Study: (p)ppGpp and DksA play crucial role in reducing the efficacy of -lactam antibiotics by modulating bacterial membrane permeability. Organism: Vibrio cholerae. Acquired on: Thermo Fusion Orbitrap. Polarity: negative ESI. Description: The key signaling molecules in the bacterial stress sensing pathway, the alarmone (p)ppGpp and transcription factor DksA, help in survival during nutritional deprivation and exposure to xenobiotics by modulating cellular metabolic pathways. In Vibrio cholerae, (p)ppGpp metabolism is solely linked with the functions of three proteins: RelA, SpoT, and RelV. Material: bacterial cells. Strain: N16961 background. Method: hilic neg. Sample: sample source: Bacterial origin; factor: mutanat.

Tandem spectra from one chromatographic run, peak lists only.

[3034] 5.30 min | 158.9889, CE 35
<mzs>59.0135 60.0167 61.0176</mzs>
<intensities>100 4 4</intensities>

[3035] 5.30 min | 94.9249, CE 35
<mzs>55.1909 55.3020 61.9442 63.9698 64.7990 67.4792 72.1456 85.0261 88.3898 89.3931 93.4182</mzs>
<intensities>68 82 84 83 82 92 82 85 100 78 79</intensities>

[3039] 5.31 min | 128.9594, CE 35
<mzs>83.1253 88.4145 100.7486 106.0003 110.5647 113.3817 117.7309</mzs>
<intensities>100 79 79 81 94 79 86</intensities>

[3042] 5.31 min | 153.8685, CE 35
<mzs>53.9566 69.0464 71.1020 100.1353 150.9075 153.8681</mzs>
<intensities>22 23 23 24 23 100</intensities>

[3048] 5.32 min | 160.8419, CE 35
<mzs>59.0134 86.0239 128.1370 160.8416</mzs>
<intensities>16 8 8 100</intensities>

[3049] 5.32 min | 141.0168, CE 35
<mzs>59.0135</mzs>
<intensities>100</intensities>

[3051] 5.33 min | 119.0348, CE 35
<mzs>59.0135</mzs>
<intensities>100</intensities>

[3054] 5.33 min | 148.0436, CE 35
<mzs>63.3436 65.8989 72.4439 91.0320 97.9924 109.3159</mzs>
<intensities>83 100 94 79 84 86</intensities>

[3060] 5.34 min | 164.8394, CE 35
<mzs>66.9604 72.0083 83.9122 88.1169 100.0863 100.1327 102.1004 121.0289 149.9844 149.9988 150.0066 150.0139 164.8354</mzs>
<intensities>21 22 30 24 25 23 21 53 23 35 33 27 100</intensities>

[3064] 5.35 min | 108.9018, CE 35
<mzs>50.7166 52.8255 55.6784 61.1562 72.4168 97.1548 97.6383 99.1934</mzs>
<intensities>92 86 93 88 100 91 86 84</intensities>

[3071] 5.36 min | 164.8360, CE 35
<mzs>52.9643 99.0504 121.0289 164.8359</mzs>
<intensities>21 19 47 100</intensities>

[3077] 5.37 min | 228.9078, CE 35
<mzs>56.9189 92.9273 149.9774 149.9855 150.0019 150.0096 150.0170 151.8393 154.9746</mzs>
<intensities>25 47 30 30 35 45 31 30 100</intensities>

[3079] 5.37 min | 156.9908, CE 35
<mzs>59.0135</mzs>
<intensities>100</intensities>

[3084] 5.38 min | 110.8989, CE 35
<mzs>55.7129 56.5197 72.1129 94.6129</mzs>
<intensities>91 92 100 94</intensities>

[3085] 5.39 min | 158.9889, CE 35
<mzs>59.0135 60.0168 61.0176</mzs>
<intensities>100 3 5</intensities>

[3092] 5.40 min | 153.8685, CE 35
<mzs>58.1519 77.1916 94.4483 101.2844 135.0629 135.6121 142.0135 146.6642 153.8679</mzs>
<intensities>23 21 23 23 22 29 21 21 100</intensities>

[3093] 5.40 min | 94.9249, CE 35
<mzs>50.5387 77.6453</mzs>
<intensities>94 100</intensities>

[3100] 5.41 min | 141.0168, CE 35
<mzs>59.0135</mzs>
<intensities>100</intensities>

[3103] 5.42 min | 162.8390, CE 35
<mzs>62.9906 68.7500 162.8386</mzs>
<intensities>6 6 100</intensities>

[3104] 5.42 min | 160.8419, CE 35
<mzs>59.0134 82.0375 91.8736 139.9827 155.1465 160.8416</mzs>
<intensities>10 6 6 6 6 100</intensities>

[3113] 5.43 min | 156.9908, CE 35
<mzs>59.0135</mzs>
<intensities>100</intensities>

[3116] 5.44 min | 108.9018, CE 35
<mzs>55.1944 56.5248 57.4838 65.9461 68.2629 68.7712 87.2850 98.1357</mzs>
<intensities>84 92 96 91 96 88 100 96</intensities>

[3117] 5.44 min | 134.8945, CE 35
<mzs>51.0096 53.9970 59.0134 75.0083 92.0249 99.9252 134.8942</mzs>
<intensities>9 8 25 26 13 32 100</intensities>

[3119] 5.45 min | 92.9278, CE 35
<mzs>52.4537 53.1953 60.6163 65.0140 66.8445 86.2336 90.2312 90.2344 92.9279</mzs>
<intensities>44 46 44 100 40 44 41 40 40</intensities>

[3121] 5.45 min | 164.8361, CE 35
<mzs>65.9601 90.8829 121.0288 138.0005 164.8358</mzs>
<intensities>19 19 51 17 100</intensities>

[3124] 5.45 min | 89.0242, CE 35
<mzs>50.5763 51.9501 66.3302 83.9830 89.0239</mzs>
<intensities>26 34 33 30 100</intensities>

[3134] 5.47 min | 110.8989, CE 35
<mzs>53.0905 59.2037 64.8457 71.4152 74.2262 88.0910 91.5087 93.0131 97.7550</mzs>
<intensities>86 98 96 99 100 96 90 86 90</intensities>

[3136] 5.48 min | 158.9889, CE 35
<mzs>59.0135 61.0176</mzs>
<intensities>100 5</intensities>

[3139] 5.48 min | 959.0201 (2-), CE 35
<mzs>78.9587 88.0398 96.9691 127.0510 128.0347 157.9171 158.9250 173.5548 207.0774 225.9796 288.1196 331.1610 442.1939 603.2626 604.2654 617.2119 907.6207 959.0158</mzs>
<intensities>100 4 5 4 6 10 18 7 3 5 3 4 14 19 3 3 4 17</intensities>

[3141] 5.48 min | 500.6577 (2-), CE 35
<mzs>78.9587 96.9691 134.0468 158.9251 211.0006 272.9570 339.0780 346.0556 357.0888 382.5502 383.0504 408.0130 686.1418 922.3522</mzs>
<intensities>100 7 42 12 5 8 9 3 7 10 4 5 6 3</intensities>

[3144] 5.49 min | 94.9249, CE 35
<mzs>60.3988 61.5793 69.0744 69.1173 69.3474 76.0190 84.9426</mzs>
<intensities>85 79 81 87 72 87 100</intensities>

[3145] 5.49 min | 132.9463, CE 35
<mzs>59.0134 80.0199 100.8900 125.0810</mzs>
<intensities>100 24 25 26</intensities>

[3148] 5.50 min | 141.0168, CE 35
<mzs>59.0135</mzs>
<intensities>100</intensities>

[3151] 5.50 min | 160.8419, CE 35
<mzs>51.3872 59.0134 60.8590 63.6265 69.4259 69.4281 87.1911 90.3327 98.2883 131.6048 150.6344 160.8416</mzs>
<intensities>4 10 5 4 4 4 4 5 4 5 4 100</intensities>

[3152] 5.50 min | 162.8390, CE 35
<mzs>51.5885 53.6703 66.7276 72.6844 76.3486 88.5346 101.1032 101.2815 107.6218 116.6082 118.5841 127.7695 131.6405 151.6486 162.8385</mzs>
<intensities>4 4 4 4 4 4 4 4 4 4 4 4 4 4 100</intensities>

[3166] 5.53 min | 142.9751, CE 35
<mzs>59.0135</mzs>
<intensities>100</intensities>

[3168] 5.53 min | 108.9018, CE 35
<mzs>50.1083 54.4742 65.8623 73.2396 93.7558</mzs>
<intensities>83 80 90 90 100</intensities>

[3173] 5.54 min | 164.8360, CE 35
<mzs>50.0110 54.9219 54.9776 75.0082 85.8905 121.0289 147.0443 164.8357</mzs>
<intensities>19 21 18 27 19 80 22 100</intensities>

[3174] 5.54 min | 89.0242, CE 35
<mzs>68.8649 72.4277 86.7665 89.0238</mzs>
<intensities>33 38 36 100</intensities>

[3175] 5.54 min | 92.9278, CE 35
<mzs>53.9472 59.0134 64.0062 65.0140 67.0628 71.9537 75.9435</mzs>
<intensities>36 77 40 100 41 40 36</intensities>

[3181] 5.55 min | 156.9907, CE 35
<mzs>59.0135</mzs>
<intensities>100</intensities>

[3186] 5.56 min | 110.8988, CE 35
<mzs>58.1324 74.7380 77.1682</mzs>
<intensities>98 93 100</intensities>

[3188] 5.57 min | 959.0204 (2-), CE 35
<mzs>78.9587 88.0397 96.9691 127.0506 128.0349 145.0614 157.9171 158.9250 207.0769 225.9795 244.1304 331.1624 442.1935 460.2044 603.2606 604.2676 824.7256 907.6130 908.6224 925.6221 959.0189 1138.7722</mzs>
<intensities>100 6 6 8 6 5 11 20 5 6 3 4 18 6 25 4 4 5 5 6 17 3</intensities>

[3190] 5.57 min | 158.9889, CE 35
<mzs>59.0135 60.0167 61.0176</mzs>
<intensities>100 3 5</intensities>

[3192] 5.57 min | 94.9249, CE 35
<mzs>54.6825 55.4441 60.2473 60.4040 63.9349 68.4284 73.1298 74.2294 79.6580 79.8311 90.4073</mzs>
<intensities>85 86 79 89 80 100 95 94 85 91 91</intensities>

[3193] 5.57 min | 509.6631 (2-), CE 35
<mzs>69.1043 71.2869 75.4918 78.9587 108.9018 134.0468 158.9248 173.5559 211.0008 272.9570 293.8501 335.8708 337.0025 339.0778 357.0883 382.5503 383.0505 408.0110 449.9415 509.6614 686.1384 872.7259</mzs>
<intensities>4 4 5 100 6 35 12 12 5 9 4 5 5 14 13 22 6 10 5 6 7 5</intensities>

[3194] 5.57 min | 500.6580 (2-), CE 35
<mzs>78.9587 94.5837 96.9691 108.9014 134.0467 158.9249 173.5442 211.0007 255.9516 266.1927 272.9573 315.0233 339.0787 357.0882 382.5499 408.0101 436.3963 468.2915 686.1367 748.2399 906.7493 993.6309</mzs>
<intensities>100 5 6 6 32 10 13 8 4 5 7 5 11 8 15 6 5 5 10 5 5 5</intensities>

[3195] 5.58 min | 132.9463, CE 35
<mzs>51.1412 52.9534 54.7214 59.0133 67.3258 89.7528 110.5688</mzs>
<intensities>20 22 24 100 26 24 24</intensities>

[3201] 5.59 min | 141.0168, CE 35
<mzs>59.0135</mzs>
<intensities>100</intensities>

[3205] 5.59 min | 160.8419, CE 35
<mzs>59.0134 59.9739 103.8961 120.0469 142.0806 160.8416</mzs>
<intensities>64 20 18 21 17 100</intensities>

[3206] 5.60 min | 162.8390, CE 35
<mzs>50.8735 56.8454 60.3488 61.1587 61.2297 62.3786 63.7910 65.9271 74.9541 117.4988 118.3723 119.4820 162.8387</mzs>
<intensities>12 12 10 12 12 12 13 14 11 12 15 11 100</intensities>

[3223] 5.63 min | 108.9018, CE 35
<mzs>63.4373 80.6295</mzs>
<intensities>100 92</intensities>

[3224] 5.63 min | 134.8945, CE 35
<mzs>59.0133 99.9254 107.0355 113.8641 134.8942</mzs>
<intensities>14 39 8 6 100</intensities>

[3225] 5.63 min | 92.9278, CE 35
<mzs>50.3377 54.3322 57.3980 57.5311 59.0134 60.9034 65.0140</mzs>
<intensities>51 54 50 62 96 53 100</intensities>

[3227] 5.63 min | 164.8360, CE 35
<mzs>67.9720 121.0292 148.8844 163.0099 164.8358</mzs>
<intensities>15 100 16 16 54</intensities>

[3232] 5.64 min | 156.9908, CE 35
<mzs>59.0135</mzs>
<intensities>100</intensities>

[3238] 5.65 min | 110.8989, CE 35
<mzs>55.7183 71.4655 72.4214 83.3806</mzs>
<intensities>98 100 91 89</intensities>

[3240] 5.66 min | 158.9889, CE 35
<mzs>59.0135 61.0177</mzs>
<intensities>100 6</intensities>

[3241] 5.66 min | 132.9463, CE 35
<mzs>59.0133 85.0334 96.1046 98.1137 103.0115 114.0878</mzs>
<intensities>100 25 25 27 28 26</intensities>

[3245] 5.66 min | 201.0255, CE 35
<mzs>59.0135 128.1697 134.1396 164.8356 175.0445 199.2496</mzs>
<intensities>100 9 8 31 7 9</intensities>

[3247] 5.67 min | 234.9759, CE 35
<mzs>55.9048 56.9295 59.0135 93.0385 112.9694 131.9720 149.9827 149.9903 150.0045 150.0112</mzs>
<intensities>10 9 100 9 12 13 10 11 17 16</intensities>

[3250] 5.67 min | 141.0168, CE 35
<mzs>59.0135</mzs>
<intensities>100</intensities>

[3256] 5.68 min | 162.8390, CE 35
<mzs>57.9552 61.9879 106.0408 162.8386</mzs>
<intensities>39 40 33 100</intensities>
